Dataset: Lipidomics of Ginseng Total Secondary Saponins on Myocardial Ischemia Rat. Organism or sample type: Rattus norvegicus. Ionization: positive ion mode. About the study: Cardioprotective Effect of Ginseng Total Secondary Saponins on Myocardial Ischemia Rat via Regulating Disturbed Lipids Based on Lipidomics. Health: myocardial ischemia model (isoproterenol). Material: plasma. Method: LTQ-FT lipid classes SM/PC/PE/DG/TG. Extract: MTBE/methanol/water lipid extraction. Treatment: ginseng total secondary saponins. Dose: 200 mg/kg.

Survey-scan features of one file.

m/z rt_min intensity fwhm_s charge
496.352 7.99 9.9e4 8 -
497.331 8.02 7.7e4 6 -
496.340 8.03 1.9e7 7 1
991.672 8.03 4.6e6 4 1
518.322 8.03 2.7e5 13 -
992.589 8.03 9.5e4 4 -
519.325 8.09 4.6e4 4 -
454.293 8.11 3.8e5 5 1
949.626 8.11 2.1e5 4 -
546.355 8.12 8.9e4 12 -
570.356 8.14 4.2e4 5 -
1006.636 8.17 1.9e5 6 1
528.329 8.18 2.2e6 6 1
511.303 8.18 4.4e5 6 1
1038.626 8.18 2.0e5 5 1
533.285 8.18 1.2e5 7 -
538.350 8.21 3.3e5 6 1
528.316 8.21 4.6e4 4 -
524.362 8.26 7.3e4 4 -
522.341 8.26 5.5e4 5 -
426.358 8.27 5.4e4 7 -
522.370 8.27 2.8e4 8 -
1017.688 8.27 2.4e4 8 -
1032.651 8.29 8.4e4 7 1
522.332 8.29 3.2e4 8 -
522.355 8.32 4.1e6 7 1
1043.704 8.32 1.5e5 6 1
544.337 8.33 1.8e5 7 1
482.361 8.38 3.4e5 7 1
480.309 8.42 6.1e5 6 1
480.345 8.42 1.3e5 6 1
425.215 8.42 1.0e5 6 -
502.291 8.42 4.4e4 6 -
420.259 8.44 2.6e5 6 1
403.233 8.44 1.5e5 6 1
827.440 8.44 1.2e5 5 1
572.371 8.44 9.6e4 5 1
822.484 8.44 6.9e4 4 -
448.291 8.44 6.3e4 5 -
843.413 8.44 2.2e4 6 -
702.442 8.47 1.3e5 6 1
707.397 8.49 7.2e4 6 1
532.338 8.55 4.0e4 6 -
510.355 8.56 6.6e5 6 1
564.366 8.58 5.6e4 8 1
548.371 8.59 1.4e5 7 1
814.578 8.59 4.8e4 27 1
508.376 8.66 2.8e5 7 1
618.361 8.66 1.9e4 6 -
530.358 8.66 1.7e4 6 -
552.366 8.72 1.8e5 6 1
701.493 8.78 6.4e4 23 1
536.371 8.80 3.2e4 7 -
697.542 8.81 2.1e4 10 -
525.359 8.86 2.2e4 5 -
524.371 8.87 6.1e6 5 1
546.353 8.87 1.9e5 7 1
1047.736 8.87 1.9e5 5 1
679.511 8.87 2.9e4 41 -
496.340 8.87 2.0e4 11 -
701.493 8.97 5.7e4 5 -
814.578 8.97 4.5e4 5 1
425.215 8.97 2.3e4 4 -
482.324 8.98 6.7e4 6 -
809.622 9.00 5.6e4 15 -
696.538 9.00 5.6e4 43 1
428.374 9.00 3.8e4 5 -
546.353 9.03 2.3e5 10 -
524.383 9.03 6.5e4 4 -
524.371 9.09 1.5e7 8 1
1047.735 9.09 2.4e6 5 1
524.350 9.12 1.1e5 7 -
524.339 9.12 8.5e4 5 -
547.356 9.12 7.5e4 9 -
524.402 9.12 6.3e4 7 -
523.867 9.12 5.1e4 4 -
524.326 9.12 5.1e4 6 -
1089.746 9.15 7.4e5 4 1
566.411 9.19 1.7e5 10 -
566.381 9.22 2.6e7 10 1
1131.759 9.24 2.4e6 7 1
566.485 9.27 6.5e4 5 -
566.290 9.27 6.3e4 9 -
566.438 9.28 1.0e5 10 -
588.363 9.40 2.5e5 14 1
510.392 9.43 9.1e4 5 1
508.376 9.46 3.3e4 5 -
916.605 9.55 2.3e4 5 -
538.387 9.58 2.2e5 7 1
930.579 9.60 6.5e4 5 1
935.533 9.61 2.6e4 4 -
425.215 9.63 1.8e4 13 -
580.397 9.67 3.4e5 6 1
602.379 9.69 8.1e4 7 1
892.604 9.72 3.6e4 6 1
814.578 9.75 9.7e4 14 1
588.363 9.77 2.4e5 9 1
701.493 9.77 1.1e5 20 1
868.603 9.77 3.2e4 6 1
604.337 9.77 2.1e4 4 -
546.353 9.77 1.8e4 8 -
420.259 9.78 4.1e4 29 -
403.233 9.78 3.3e4 26 -
425.215 9.97 2.2e4 18 -
654.331 10.00 1.0e5 5 1
705.342 10.00 2.9e4 5 -
439.133 10.00 2.6e4 7 -
815.336 10.00 2.2e4 5 -
552.402 10.02 1.2e5 7 1
594.413 10.06 1.4e5 5 1
876.663 10.09 1.9e4 5 -
616.395 10.14 1.8e4 8 -
578.418 10.17 7.5e4 6 1
566.382 10.19 4.6e5 6 1
588.364 10.19 1.4e5 7 1
524.371 10.19 9.7e4 6 1
496.340 10.19 2.6e4 6 -
702.497 10.20 4.7e4 10 -
792.595 10.23 3.3e4 30 -
696.538 10.25 9.8e4 25 -
538.423 10.33 2.9e4 6 -
814.577 10.37 8.2e4 18 1
697.541 10.39 3.5e4 23 -
810.625 10.39 3.4e4 23 -
679.511 10.42 4.5e4 39 1
420.259 10.42 3.9e4 44 1
403.233 10.42 3.4e4 24 1
809.622 10.43 7.4e4 25 -
733.453 10.48 5.5e4 5 1
717.458 10.56 2.6e5 5 1
738.387 10.57 1.8e4 7 -
637.468 10.59 2.1e4 6 2
615.455 10.62 2.7e4 6 2
593.442 10.64 2.2e4 5 -
554.176 10.65 5.4e4 7 1
425.215 10.71 2.7e4 22 -
1036.773 10.71 1.7e4 4 -
992.746 10.74 2.0e4 8 -
580.434 10.78 5.8e4 7 1
948.719 10.78 3.8e4 5 1
493.400 10.79 4.6e4 8 -
904.694 10.79 3.6e4 7 1
559.418 10.79 3.6e4 9 -
442.389 10.84 1.6e5 12 1
606.449 10.84 5.6e4 6 1
860.667 10.84 3.9e4 6 -
470.420 10.84 3.0e4 9 -
447.345 10.85 4.9e4 9 1
483.416 10.85 1.8e4 7 -
816.640 10.87 4.2e4 7 1
814.577 10.92 4.9e4 8 -
772.614 10.92 3.8e4 6 1
702.497 10.92 2.5e4 7 -
588.363 10.95 6.6e4 4 -
810.626 10.95 3.0e4 9 -
496.340 10.95 1.7e4 8 -
728.588 10.96 4.4e4 6 1
524.371 10.96 4.1e4 6 -
815.580 10.96 2.9e4 7 -
684.561 10.98 4.5e4 6 -
449.338 10.99 1.8e4 19 -
798.588 11.01 1.0e6 6 1
803.543 11.01 7.1e5 7 1
819.517 11.01 1.2e5 6 1
459.322 11.01 7.8e4 8 -
429.240 11.01 5.6e4 11 -
454.293 11.02 9.2e4 7 1
420.259 11.02 4.6e4 27 1
640.536 11.02 3.6e4 5 -
675.676 11.04 7.3e5 5 1
728.619 11.04 2.5e5 4 1
413.266 11.04 1.7e5 7 1
408.311 11.04 1.4e5 6 1
436.342 11.04 6.8e4 7 -
566.455 11.04 3.9e4 4 -
810.536 11.04 2.3e4 11 -
640.441 11.05 4.3e4 5 -
594.449 11.05 3.2e4 8 -
552.483 11.10 1.7e4 6 -
414.270 11.12 2.4e4 8 -
425.215 11.19 3.3e4 13 -
736.512 11.19 3.0e4 7 -
737.515 11.19 2.3e4 6 -
408.311 11.21 2.9e4 5 -
815.491 11.21 2.5e4 21 1
403.233 11.22 3.8e4 25 -
492.405 11.24 2.3e4 6 -
598.431 11.25 4.4e4 5 1
835.521 11.27 2.8e4 6 -
541.355 11.35 6.2e4 5 -
490.345 11.35 4.9e4 5 1
574.438 11.36 2.0e4 4 -
608.465 11.38 1.1e5 6 1
628.195 11.41 8.0e4 7 1
634.480 11.41 3.1e4 6 -
756.650 11.49 2.1e4 5 -
801.552 11.55 9.7e4 5 1
717.553 11.63 3.0e4 6 1
675.543 11.67 1.9e5 5 1
828.554 11.67 4.0e4 4 -
567.385 11.67 3.7e4 11 -
878.569 11.70 4.9e4 4 -
566.382 11.72 1.0e5 11 -
775.575 11.72 8.6e4 5 1
814.576 11.72 3.5e4 6 1
601.465 11.72 1.8e4 5 -
524.431 11.72 1.8e4 7 -
701.558 11.75 1.8e6 5 1
723.541 11.75 1.2e5 5 1
620.488 11.75 4.0e4 8 -
778.538 11.75 3.1e4 5 -
780.553 11.77 2.5e5 5 1
679.511 11.78 6.6e4 27 -
806.569 11.80 4.1e4 7 -
854.569 11.81 6.1e5 5 1
900.560 11.81 6.2e4 5 -
804.554 11.84 9.7e4 14 1
803.542 11.84 2.4e4 5 -
701.493 11.87 3.7e4 11 -
727.574 11.87 3.0e4 5 -
403.233 11.89 3.2e4 31 -
774.564 11.90 4.0e4 6 -
680.515 11.90 3.1e4 14 -
876.559 11.92 8.6e5 5 1
689.559 11.92 2.2e5 5 1
730.538 11.92 2.2e5 5 1
428.410 11.92 1.9e5 5 -
696.538 11.92 1.1e5 27 1
809.622 11.92 1.0e5 22 1
831.537 11.92 2.3e4 8 -
531.408 11.93 9.6e4 5 -
415.284 11.93 3.8e4 6 -
830.569 11.95 1.8e6 6 1
856.586 11.95 6.7e4 5 -
852.560 11.96 4.6e5 5 1
792.554 11.96 7.2e4 6 -
734.497 11.96 7.0e4 4 -
756.554 11.98 5.7e5 7 1
780.553 11.98 2.6e5 6 1
702.213 11.99 1.6e5 4 1
828.551 11.99 7.2e4 7 -
792.595 11.99 5.6e4 14 -
738.528 12.02 1.9e5 5 1
878.576 12.04 6.9e4 6 -
782.568 12.05 4.3e6 4 1
718.538 12.07 6.5e5 4 1
768.554 12.07 1.2e5 4 -
806.569 12.11 6.1e6 7 1
403.284 12.11 1.6e5 6 2
744.553 12.11 1.0e5 5 -
703.550 12.11 8.0e4 7 -
905.594 12.13 2.8e5 3 -
703.574 12.17 3.4e6 9 1
749.532 12.17 1.1e5 6 -
766.559 12.19 3.2e6 11 1
832.585 12.19 3.1e5 5 1
696.538 12.20 3.4e4 4 -
729.590 12.22 1.4e5 4 -
809.588 12.23 2.9e5 13 -
769.568 12.23 8.5e4 9 -
782.568 12.25 5.6e6 4 1
758.568 12.31 1.2e7 5 1
808.585 12.31 5.5e5 13 -
810.591 12.31 8.6e4 9 -
758.592 12.34 6.2e4 6 -
784.584 12.37 1.7e6 6 1
717.590 12.38 1.4e5 4 -
762.528 12.41 1.1e6 10 1
796.585 12.42 3.3e5 4 -
768.590 12.45 6.1e5 5 1
792.590 12.45 4.2e4 10 -
834.600 12.47 6.0e6 5 1
417.300 12.47 1.4e5 5 -
772.585 12.48 4.9e5 5 1
794.605 12.48 3.3e5 6 1
776.232 12.48 9.7e4 4 -
734.569 12.53 1.6e6 4 1
731.606 12.54 7.5e5 4 1
809.621 12.54 8.9e4 6 -
696.538 12.56 8.0e4 9 -
836.617 12.57 5.1e5 5 1
810.599 12.59 1.7e7 4 1
760.585 12.59 4.2e6 5 1
405.300 12.59 5.0e5 4 2
810.647 12.62 1.2e5 4 -
786.600 12.65 9.8e6 5 1
692.522 12.65 2.5e5 4 -
837.619 12.71 1.0e5 3 -
718.512 12.72 1.5e5 11 -
719.500 12.72 4.6e4 8 -
824.615 12.75 1.2e5 6 -
718.537 12.77 7.4e6 10 1
788.582 12.77 7.9e4 15 -
719.516 12.77 6.9e4 8 -
812.617 12.78 5.5e5 9 -
536.166 12.78 2.5e5 5 -
720.590 12.78 1.4e5 5 -
814.622 12.78 6.2e4 8 -
746.605 12.80 4.3e5 4 1
774.599 12.80 1.2e5 4 -
718.498 12.80 6.2e4 6 -
838.632 12.81 7.4e5 4 1
800.616 12.81 4.8e5 5 1
796.622 12.81 2.0e5 5 1
758.569 12.81 1.2e5 7 1
740.520 12.83 1.1e5 7 -
772.621 12.84 1.2e5 4 -
762.600 12.87 1.8e6 5 1
763.533 12.90 3.7e4 12 -
788.616 12.92 2.9e6 5 1
759.637 12.92 2.9e5 5 -
850.250 12.92 2.2e5 4 1
811.668 12.95 2.6e6 5 1
785.653 12.95 6.6e5 6 1
814.631 12.95 5.0e5 6 1
405.834 12.95 7.9e4 4 -
825.655 12.95 4.1e4 7 -
840.649 12.98 6.1e4 5 -
566.381 12.99 2.8e4 7 -
814.577 13.02 2.8e4 5 -
638.571 13.07 2.5e5 5 -
773.653 13.07 1.3e5 6 -
780.589 13.07 7.9e4 9 -
766.559 13.07 7.4e4 12 -
802.632 13.07 5.6e4 5 -
663.453 13.11 2.8e5 7 1
680.479 13.13 2.4e6 7 1
799.668 13.13 5.4e5 8 1
708.511 13.13 5.7e4 10 -
731.490 13.17 4.5e5 9 1
790.632 13.17 4.4e5 4 1
764.574 13.17 1.1e5 8 -
750.557 13.17 6.3e4 8 -
762.528 13.17 5.3e4 24 -
610.184 13.19 1.1e6 4 1
816.647 13.19 1.4e5 5 -
813.683 13.25 7.7e6 6 1
787.669 13.25 1.9e6 5 1
406.842 13.25 1.9e5 4 2
835.666 13.25 1.7e5 10 1
814.724 13.25 4.7e4 6 -
814.736 13.25 4.3e4 7 -
842.662 13.26 1.2e5 4 -
809.651 13.26 5.1e4 8 -
406.843 13.29 9.2e4 6 -
924.270 13.31 3.4e5 4 1
936.705 13.31 3.2e5 5 1
810.625 13.31 7.5e4 51 -
839.700 13.31 4.7e4 4 -
810.682 13.34 4.9e4 7 -
815.704 13.37 6.7e4 5 1
766.559 13.38 6.1e4 21 -
638.571 13.38 2.7e4 9 -
787.603 13.40 4.4e4 10 -
827.700 13.43 3.1e5 6 1
856.678 13.43 6.9e4 4 -
801.684 13.44 3.5e6 6 1
823.666 13.44 1.5e5 6 1
400.842 13.44 8.6e4 5 2
697.542 13.44 7.4e4 53 -
758.569 13.44 6.9e4 32 1
566.382 13.44 4.7e4 8 -
782.568 13.44 2.9e4 12 -
620.561 13.47 1.2e5 4 -
792.595 13.47 8.7e4 46 -
830.707 13.47 3.5e4 5 -
798.682 13.50 5.9e4 5 -
894.694 13.50 4.7e4 4 -
774.253 13.52 3.6e4 4 -
722.527 13.55 2.4e5 7 1
696.538 13.55 2.3e5 56 -
773.538 13.55 1.4e5 5 -
777.417 13.55 8.3e4 5 -
809.622 13.56 2.0e5 53 -
647.459 13.56 8.9e4 6 -
841.715 13.58 2.9e5 8 1
870.695 13.58 1.0e5 4 -
408.351 13.58 7.3e4 4 -
684.203 13.59 8.9e5 5 1
815.698 13.61 7.7e6 6 1
837.682 13.61 2.9e5 8 1
993.771 13.61 2.2e5 5 1
750.407 13.61 3.7e4 13 -
407.857 13.61 3.1e4 5 -
648.629 13.65 2.0e5 6 -
622.613 13.65 7.3e4 4 -
812.697 13.67 1.4e5 5 1
998.289 13.70 2.0e5 6 1
706.613 13.71 7.4e4 4 -
736.543 13.71 3.3e4 5 -
830.719 13.74 3.8e5 7 1
622.577 13.77 1.7e5 6 1
829.715 13.79 7.1e5 8 -
851.698 13.79 5.3e4 8 1
680.515 13.79 5.1e4 15 -
668.655 13.79 4.8e4 6 -
636.629 13.82 2.3e5 5 1
811.605 13.88 1.9e4 5 -
940.739 13.89 4.5e4 5 1
1016.770 13.92 6.5e4 4 -
